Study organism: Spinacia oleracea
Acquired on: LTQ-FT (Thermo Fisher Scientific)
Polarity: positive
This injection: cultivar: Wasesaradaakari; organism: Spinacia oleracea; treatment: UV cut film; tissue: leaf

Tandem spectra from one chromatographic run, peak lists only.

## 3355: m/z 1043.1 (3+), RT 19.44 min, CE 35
952.2(26) | 957.6(28) | 961.9(28)
967.9(28) | 977.3(27) | 979.6(18)
982.7(26) | 988.8(57) | 997.4(20)
1008.4(33) | 1009.1(23) | 1012.0(67)
1012.8(19) | 1014.1(22) | 1018.1(100)
1022.0(34) | 1265.0(17) | 1275.0(16)
1289.1(26) | 1297.9(18) | 1334.5(16)
1346.6(17) | 1360.6(17) | 1369.6(39)
1370.5(30) | 1390.2(22) | 1410.8(24)
1427.9(42) | 1438.0(29) | 1442.9(18)
1444.8(22) | 1445.6(36) | 1451.9(21)
1479.9(25) | 1482.4(34) | 1483.1(50)

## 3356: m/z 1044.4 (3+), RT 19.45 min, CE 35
888.8(33) | 953.4(26) | 958.6(33)
959.4(22) | 964.2(32) | 964.8(25)
966.9(24) | 975.2(38) | 978.7(27)
987.8(31) | 989.4(60) | 996.2(38)
1000.1(25) | 1005.6(45) | 1006.9(31)
1009.5(93) | 1012.6(85) | 1013.6(57)
1014.4(25) | 1017.5(34) | 1018.7(100)
1019.5(37) | 1022.2(27) | 1022.9(41)
1025.1(44) | 1028.5(58) | 1362.2(23)
1370.5(35) | 1371.6(28) | 1428.4(70)
1443.0(24) | 1446.1(34) | 1446.9(27)
1472.0(23) | 1483.8(83) | 1493.5(30)

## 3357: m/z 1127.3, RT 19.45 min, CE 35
951.9(6) | 965.7(4) | 997.6(13)
1067.3(7) | 1068.6(100) | 1069.6(14)
1108.5(22) | 1109.5(5)

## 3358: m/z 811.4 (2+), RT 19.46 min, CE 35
308.3(4) | 665.8(12) | 666.5(21)
680.1(70) | 680.9(16) | 722.3(8)
723.0(16) | 727.6(7) | 728.5(3)
736.6(100) | 737.4(21) | 787.9(6)
788.5(13) | 793.5(9) | 994.4(5)
995.4(3) | 1065.3(7) | 1066.4(6)
1164.5(20) | 1165.4(21) | 1166.4(5)
1221.5(9) | 1222.5(11) | 1223.4(4)

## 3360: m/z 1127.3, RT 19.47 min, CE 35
487.3(3) | 813.5(3) | 866.3(5)
902.5(3) | 950.7(7) | 996.5(4)
997.6(9) | 1040.4(6) | 1066.5(5)
1067.5(6) | 1068.6(100) | 1069.6(22)
1098.6(6) | 1108.6(31) | 1109.5(18)

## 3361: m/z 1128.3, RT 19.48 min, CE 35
333.3(13) | 502.3(4) | 571.0(6)
686.7(14) | 767.5(8) | 825.7(7)
839.3(6) | 866.4(6) | 884.5(13)
904.9(8) | 952.6(6) | 966.3(17)
971.8(5) | 998.6(8) | 1008.1(14)
1010.4(13) | 1049.4(11) | 1066.5(6)
1069.0(32) | 1069.7(100) | 1070.7(14)
1077.0(7) | 1092.0(14) | 1108.7(18)
1109.8(27)

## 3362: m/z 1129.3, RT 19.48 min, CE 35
574.8(6) | 811.3(12) | 847.4(11)
860.6(11) | 887.6(11) | 901.6(10)
912.3(14) | 979.1(10) | 987.0(25)
998.8(17) | 1062.7(21) | 1067.2(26)
1069.7(29) | 1070.9(100) | 1110.7(9)
1112.2(14)

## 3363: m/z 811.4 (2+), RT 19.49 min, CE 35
308.2(4) | 666.1(26) | 666.9(5)
679.8(43) | 680.5(40) | 722.6(18)
723.5(4) | 727.7(8) | 736.5(100)
737.4(21) | 788.1(16) | 788.9(5)
793.1(7) | 794.0(5) | 994.4(5)
1065.4(11) | 1066.5(7) | 1164.4(22)
1165.5(15) | 1166.5(5) | 1221.5(12)
1222.5(9) | 1223.5(4)

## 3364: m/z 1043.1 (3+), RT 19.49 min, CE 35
939.6(28) | 952.3(40) | 955.1(25)
958.3(45) | 963.8(53) | 968.1(32)
979.7(52) | 980.9(28) | 989.0(100)
993.0(27) | 997.3(28) | 999.6(34)
1003.1(63) | 1006.1(35) | 1008.9(64)
1009.6(37) | 1012.6(35) | 1014.8(38)
1016.3(29) | 1018.1(70) | 1019.0(68)
1022.2(85) | 1022.9(37) | 1027.7(46)
1362.0(29) | 1370.0(49) | 1390.5(41)
1393.3(31) | 1395.0(31) | 1410.5(26)
1427.7(67) | 1428.6(48) | 1451.8(35)
1481.3(32) | 1482.6(41) | 1483.3(69)

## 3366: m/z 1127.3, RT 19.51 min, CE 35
840.5(3) | 901.7(6) | 902.7(4)
935.9(3) | 997.0(4) | 998.7(5)
1023.8(4) | 1064.4(4) | 1065.5(5)
1067.4(16) | 1068.6(100) | 1069.6(23)
1103.1(6) | 1108.6(17) | 1109.8(18)

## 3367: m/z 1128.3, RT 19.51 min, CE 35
501.7(6) | 968.9(3) | 1041.7(5)
1065.7(9) | 1068.4(3) | 1069.6(100)
1070.5(7) | 1084.2(5) | 1109.6(22)

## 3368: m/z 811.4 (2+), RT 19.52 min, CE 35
538.4(3) | 666.1(27) | 667.0(5)
680.0(72) | 680.9(16) | 722.3(10)
722.9(12) | 727.8(6) | 736.5(100)
737.4(22) | 787.8(10) | 788.4(13)
793.1(11) | 794.0(6) | 994.4(5)
995.3(3) | 1065.4(9) | 1066.4(7)
1164.4(19) | 1165.5(16) | 1166.5(4)
1221.5(11) | 1222.5(10) | 1223.6(3)

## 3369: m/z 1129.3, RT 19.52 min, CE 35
811.0(94) | 951.2(65) | 998.3(52)
1070.8(38) | 1084.7(100) | 1085.5(48)
1099.7(64)

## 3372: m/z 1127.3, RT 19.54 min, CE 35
786.9(4) | 866.2(3) | 901.4(5)
980.9(3) | 986.4(7) | 997.6(9)
1040.5(3) | 1041.8(5) | 1064.4(5)
1067.8(39) | 1068.5(100) | 1069.7(18)
1098.7(5) | 1108.3(23) | 1108.9(17)
1109.8(9)

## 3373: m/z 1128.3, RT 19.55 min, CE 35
409.0(6) | 564.0(9) | 748.2(4)
819.9(3) | 839.3(7) | 868.6(6)
886.4(5) | 950.9(7) | 966.3(9)
997.6(3) | 1041.4(6) | 1068.6(7)
1069.5(100) | 1070.5(17) | 1099.7(30)
1107.1(9) | 1108.8(10) | 1109.5(18)
1110.3(9)

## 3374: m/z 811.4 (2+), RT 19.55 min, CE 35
308.1(4) | 666.1(23) | 666.9(4)
680.1(80) | 681.1(12) | 722.3(9)
723.0(14) | 727.7(4) | 728.5(3)
736.6(100) | 737.4(18) | 788.1(14)
788.8(3) | 793.1(7) | 793.8(5)
994.4(4) | 995.3(3) | 1065.3(8)
1066.4(7) | 1164.5(19) | 1165.5(15)
1166.7(3) | 1221.5(10) | 1222.5(11)

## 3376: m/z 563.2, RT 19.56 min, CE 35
225.3(5) | 239.0(8) | 296.1(6)
298.2(5) | 313.4(9) | 318.2(8)
348.3(7) | 370.6(22) | 401.1(13)
401.8(27) | 404.3(10) | 405.1(7)
424.6(17) | 426.2(13) | 429.8(11)
465.3(26) | 466.3(23) | 485.3(12)
503.5(8) | 504.3(7) | 505.2(17)
507.0(8) | 511.0(5) | 512.6(20)
526.5(7) | 527.5(6) | 531.8(11)
533.6(100) | 534.4(23) | 536.7(13)
538.9(22) | 545.1(12) | 545.8(5)
549.3(60) | 550.9(37) | 553.9(21)

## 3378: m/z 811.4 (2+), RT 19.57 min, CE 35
666.1(22) | 666.9(4) | 679.7(35)
680.4(45) | 722.4(8) | 723.0(10)
727.7(5) | 736.6(100) | 737.4(20)
787.8(8) | 788.6(12) | 793.1(6)
794.0(5) | 994.4(5) | 1065.4(9)
1066.4(5) | 1164.4(18) | 1165.5(13)
1166.5(4) | 1221.5(10) | 1222.5(8)

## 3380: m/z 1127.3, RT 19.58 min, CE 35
854.7(3) | 866.5(3) | 951.7(3)
997.1(8) | 997.7(5) | 998.4(4)
1024.9(7) | 1041.7(4) | 1066.5(14)
1067.8(16) | 1068.5(100) | 1069.6(32)
1098.7(5) | 1108.7(34) | 1109.5(7)

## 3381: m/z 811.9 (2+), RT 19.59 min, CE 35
308.3(4) | 666.2(22) | 666.9(7)
679.9(21) | 680.6(63) | 681.4(7)
722.8(15) | 723.5(7) | 728.1(8)
736.8(100) | 737.5(37) | 788.5(22)
793.2(5) | 794.0(9) | 995.4(5)
1065.3(5) | 1066.4(9) | 1067.5(3)
1164.4(10) | 1165.4(24) | 1166.5(8)
1221.7(6) | 1222.5(12) | 1223.4(6)

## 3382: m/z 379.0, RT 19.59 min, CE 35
310.0(47) | 311.0(100)

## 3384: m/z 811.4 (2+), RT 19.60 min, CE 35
308.2(7) | 657.6(3) | 666.1(31)
666.9(8) | 680.1(100) | 681.0(14)
722.6(27) | 723.5(6) | 727.7(7)
728.4(3) | 736.3(85) | 737.0(89)
737.9(3) | 788.0(21) | 789.0(5)
792.7(4) | 793.5(13) | 994.3(7)
995.4(4) | 1065.4(17) | 1066.4(9)
1164.5(28) | 1165.5(21) | 1166.4(6)
1221.5(15) | 1222.5(10) | 1223.5(5)

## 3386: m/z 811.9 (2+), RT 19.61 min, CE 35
666.1(16) | 666.9(9) | 680.2(60)
680.9(30) | 722.8(12) | 723.4(12)
727.9(8) | 728.9(4) | 736.4(20)
737.1(100) | 737.9(13) | 788.3(13)
789.0(12) | 793.6(9) | 794.2(4)
995.5(5) | 1065.5(5) | 1066.4(8)
1067.4(4) | 1164.4(7) | 1165.5(24)
1166.5(11) | 1221.5(5) | 1222.5(11)
1223.5(6)

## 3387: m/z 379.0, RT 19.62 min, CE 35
310.0(100) | 311.0(98)

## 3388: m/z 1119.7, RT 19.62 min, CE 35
599.5(69) | 617.3(100) | 680.3(38)
745.0(46) | 787.4(73) | 855.2(21)
943.6(51) | 999.8(77) | 1044.6(28)
1057.0(42) | 1101.2(62)

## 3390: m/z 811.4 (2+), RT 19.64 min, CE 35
308.2(3) | 665.9(10) | 666.5(17)
679.8(31) | 680.5(51) | 681.4(4)
722.4(8) | 723.0(13) | 727.7(5)
728.6(4) | 736.6(100) | 737.4(23)
788.1(18) | 793.5(8) | 994.3(5)
1065.4(7) | 1066.4(10) | 1164.5(17)
1165.5(19) | 1166.5(5) | 1221.5(8)
1222.5(9) | 1223.6(3)

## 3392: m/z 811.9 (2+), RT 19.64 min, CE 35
308.2(4) | 666.2(27) | 667.1(10)
680.2(74) | 680.9(32) | 722.8(17)
723.5(13) | 728.2(9) | 736.7(100)
737.4(56) | 788.5(22) | 789.5(4)
793.6(10) | 794.4(5) | 994.5(5)
995.4(5) | 1065.4(6) | 1066.4(11)
1067.5(5) | 1164.5(11) | 1165.5(29)
1166.4(12) | 1221.5(5) | 1222.5(15)
1223.5(7)

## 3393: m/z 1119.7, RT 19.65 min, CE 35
481.3(17) | 493.3(9) | 598.6(7)
615.5(40) | 795.2(24) | 948.8(69)
970.1(13) | 985.5(33) | 1043.6(28)
1063.4(100) | 1099.8(9)

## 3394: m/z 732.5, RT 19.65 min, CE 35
653.6(30) | 685.6(33) | 687.0(100)
688.2(49) | 689.0(26) | 710.6(45)
713.2(42) | 714.1(22) | 716.5(23)
717.7(18) | 718.6(17)

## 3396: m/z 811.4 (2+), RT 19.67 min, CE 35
308.3(3) | 538.3(3) | 666.1(21)
679.8(42) | 680.5(40) | 681.3(4)
722.6(18) | 723.5(5) | 727.9(10)
736.5(100) | 737.4(23) | 788.1(13)
792.8(4) | 793.6(8) | 994.4(5)
1065.4(10) | 1066.5(7) | 1164.5(19)
1165.5(16) | 1166.5(5) | 1221.5(13)
1222.5(8) | 1223.4(4)

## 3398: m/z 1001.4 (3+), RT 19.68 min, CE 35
903.1(21) | 910.5(31) | 914.5(25)
916.4(28) | 922.0(28) | 935.6(25)
937.1(20) | 941.4(31) | 942.4(56)
945.9(37) | 946.8(43) | 948.0(25)
951.7(61) | 957.6(55) | 958.6(28)
965.0(25) | 970.8(31) | 972.8(24)
974.6(37) | 975.4(20) | 976.5(36)
977.7(27) | 978.4(23) | 980.4(61)
981.2(49) | 983.9(100) | 984.8(40)
1309.4(40) | 1310.5(30) | 1317.8(44)
1318.6(66) | 1345.6(26) | 1420.2(21)
1427.6(34) | 1435.6(31) | 1436.6(23)

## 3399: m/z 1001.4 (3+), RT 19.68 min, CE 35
896.9(24) | 902.6(17) | 909.6(22)
910.4(23) | 921.7(39) | 923.8(26)
933.3(20) | 939.5(29) | 940.6(21)
945.8(32) | 947.1(23) | 948.0(27)
951.6(60) | 957.2(55) | 957.9(28)
958.7(21) | 962.5(20) | 964.6(18)
967.7(26) | 974.6(23) | 976.4(21)
977.7(66) | 980.5(79) | 983.8(100)
1251.7(26) | 1309.2(48) | 1310.1(23)
1317.5(47) | 1318.4(44) | 1353.4(34)
1370.7(29) | 1400.8(19) | 1419.8(21)
1428.4(21) | 1435.4(17) | 1437.6(17)

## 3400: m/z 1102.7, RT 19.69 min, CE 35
339.2(10) | 340.3(3) | 391.1(4)
457.4(4) | 485.2(14) | 486.3(22)
487.1(5) | 504.3(4) | 505.2(3)
535.5(4) | 536.6(4) | 599.3(3)
607.2(8) | 608.3(10) | 633.4(7)
638.3(5) | 647.2(17) | 648.3(26)
665.3(90) | 666.3(100) | 746.5(8)
835.3(5) | 860.3(4) | 874.9(3)
892.4(12) | 893.3(7) | 971.3(8)
989.4(5) | 1044.2(35) | 1074.5(3)
1083.5(7) | 1084.6(36)

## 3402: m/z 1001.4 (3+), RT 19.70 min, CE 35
910.2(18) | 916.1(55) | 921.8(71)
935.2(25) | 941.6(27) | 942.5(20)
945.9(34) | 947.2(35) | 948.0(15)
951.5(21) | 952.1(28) | 955.1(21)
957.5(100) | 961.0(17) | 964.8(18)
972.0(22) | 976.3(22) | 977.7(45)
978.5(45) | 980.6(90) | 982.9(24)
983.9(80) | 986.4(22) | 1251.7(22)
1309.6(43) | 1317.7(47) | 1318.5(74)
1371.7(20) | 1382.4(16) | 1402.4(21)
1411.5(19) | 1419.8(21) | 1427.7(28)
1435.6(43) | 1437.7(19) | 1444.9(16)

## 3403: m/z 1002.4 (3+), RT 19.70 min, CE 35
905.1(16) | 921.7(27) | 922.5(21)
928.6(15) | 940.5(23) | 941.5(23)
942.5(14) | 947.3(21) | 948.5(32)
951.8(35) | 952.6(21) | 957.3(27)
958.1(58) | 965.1(14) | 967.9(15)
971.6(30) | 976.4(21) | 977.4(17)
978.1(24) | 979.1(15) | 980.8(100)
983.8(34) | 984.4(80) | 986.4(19)
1301.0(14) | 1309.0(13) | 1310.2(21)
1318.1(34) | 1318.8(22) | 1345.9(14)
1420.7(17) | 1428.0(19) | 1436.1(55)
1437.0(15) | 1445.3(12) | 1446.1(12)

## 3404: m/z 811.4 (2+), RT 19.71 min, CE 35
308.2(3) | 666.1(24) | 666.9(4)
679.7(32) | 680.4(49) | 722.6(20)
723.4(5) | 727.7(4) | 736.6(100)
737.4(15) | 787.7(8) | 788.5(12)
792.7(3) | 793.3(4) | 794.1(4)
994.3(5) | 1065.4(8) | 1066.4(6)
1164.5(23) | 1165.5(14) | 1166.5(4)
1221.5(9) | 1222.5(7)

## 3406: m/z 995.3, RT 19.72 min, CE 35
311.1(6) | 317.2(10) | 318.2(8)
333.1(100) | 339.2(41) | 361.2(5)
495.0(10) | 501.0(6) | 710.5(10)
721.6(5) | 832.2(12) | 855.3(7)
864.5(10) | 894.4(21) | 900.4(6)
911.6(8) | 927.1(5) | 929.0(5)
935.0(10) | 936.0(10) | 938.9(20)
940.7(18) | 943.3(5) | 948.5(13)
949.5(27) | 950.4(14) | 953.1(5)
955.1(20) | 958.5(13) | 964.1(10)
965.0(5) | 966.3(5) | 970.2(32)
974.0(61) | 978.0(7) | 979.8(24)

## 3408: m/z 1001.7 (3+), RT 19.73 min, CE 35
899.0(24) | 902.6(34) | 906.9(24)
909.7(25) | 916.1(69) | 921.8(71)
924.0(26) | 940.0(33) | 940.6(23)
942.2(46) | 945.5(52) | 946.3(59)
947.1(25) | 948.0(23) | 951.8(72)
952.9(37) | 957.6(92) | 960.6(22)
964.9(59) | 967.6(24) | 970.8(24)
972.1(22) | 978.1(84) | 980.5(100)
981.1(36) | 984.1(77) | 1295.3(26)
1309.2(32) | 1310.0(27) | 1318.0(77)
1353.6(28) | 1371.3(40) | 1426.9(27)
1428.1(26) | 1429.0(33) | 1435.8(70)

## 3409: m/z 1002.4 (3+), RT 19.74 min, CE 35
916.3(35) | 922.0(61) | 941.1(22)
942.1(32) | 945.7(53) | 946.7(18)
947.4(19) | 948.6(24) | 951.9(80)
953.1(48) | 957.6(100) | 958.4(41)
970.9(28) | 972.6(24) | 975.4(19)
976.3(20) | 977.3(23) | 978.1(42)
980.2(23) | 981.1(67) | 983.9(99)
984.8(29) | 986.8(28) | 1309.9(42)
1310.7(23) | 1318.1(41) | 1318.8(36)
1362.9(22) | 1371.9(19) | 1380.1(21)
1382.4(20) | 1411.7(23) | 1428.2(19)
1435.8(21) | 1436.8(28) | 1438.1(24)

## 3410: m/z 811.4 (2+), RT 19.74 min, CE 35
308.2(3) | 666.1(23) | 666.9(4)
679.7(33) | 680.5(41) | 722.3(8)
722.9(15) | 727.9(10) | 736.6(100)
737.4(23) | 788.1(12) | 788.9(3)
793.1(6) | 994.4(5) | 1065.4(9)
1066.4(5) | 1164.5(22) | 1165.5(14)
1166.4(4) | 1221.5(9) | 1222.5(9)
